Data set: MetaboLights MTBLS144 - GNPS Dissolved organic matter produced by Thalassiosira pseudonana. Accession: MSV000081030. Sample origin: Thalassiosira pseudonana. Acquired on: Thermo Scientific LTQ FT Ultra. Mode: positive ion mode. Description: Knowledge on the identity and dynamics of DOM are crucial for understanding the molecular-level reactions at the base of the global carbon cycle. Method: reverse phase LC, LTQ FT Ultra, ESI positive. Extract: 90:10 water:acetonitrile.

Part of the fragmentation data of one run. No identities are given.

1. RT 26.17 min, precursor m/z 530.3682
359.100 999
485.174 947
291.331 275
165.128 142
360.235 140
486.091 121
209.258 104
247.275 80
290.766 58
493.402 51
484.205 50
309.378 48
177.042 45
271.189 38
488.810 36
272.951 36
235.166 36
342.981 34

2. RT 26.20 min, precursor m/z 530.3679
359.234 999
485.240 957
291.237 263
486.305 256
209.002 123
392.754 83
165.195 74
247.275 73
461.092 65
292.029 63
360.223 54
270.971 44
471.218 42
501.930 41
404.065 35
227.203 35
472.382 33
236.088 33
384.830 33

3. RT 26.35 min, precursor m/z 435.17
249.028 999
389.952 907
307.890 313
250.065 132
391.120 122
294.045 77
309.079 43
290.067 41
247.077 39

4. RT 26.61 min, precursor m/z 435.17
390.027 999
248.993 979
307.953 345
391.060 165
293.993 141
250.017 117
267.009 60
345.087 47
247.060 43
331.206 33

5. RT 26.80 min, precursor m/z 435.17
390.059 999
249.028 966
308.019 344
391.051 174
294.179 108
250.066 86
246.945 69
344.957 53
266.856 38
388.874 35
309.120 33

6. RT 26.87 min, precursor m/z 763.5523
716.435 999
705.399 713
717.961 494
695.006 490
626.794 360
444.374 354
729.240 346
682.260 280
721.261 262
716.964 258
520.342 257
490.921 204
685.108 198
702.089 155
314.196 130
645.131 128
265.053 110
321.035 76
734.542 74
596.667 39
660.167 38
727.000 35
521.083 32

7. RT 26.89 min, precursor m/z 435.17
249.056 999
390.008 986
307.967 449
390.978 171
249.956 133
293.999 123
345.117 50
331.118 49
290.172 43
247.191 43
266.837 41
388.834 32

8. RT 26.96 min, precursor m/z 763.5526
635.012 999
705.241 733
717.034 517
727.016 371
331.392 335
550.429 321
716.157 301
644.957 268
694.197 262
696.519 260
627.946 254
421.177 230
407.289 207
669.332 204
701.653 203
699.699 191
523.364 173
695.711 156
568.415 153
508.200 152
643.794 135
439.457 122
678.030 98
704.634 87
577.833 36

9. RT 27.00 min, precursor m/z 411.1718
369.130 999
370.073 153
327.054 146

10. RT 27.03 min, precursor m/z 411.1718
369.083 999
327.096 154
370.108 133
328.069 38

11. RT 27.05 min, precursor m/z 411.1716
369.119 999
327.112 151
370.082 123

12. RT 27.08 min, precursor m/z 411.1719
369.103 999
370.117 164
327.092 148
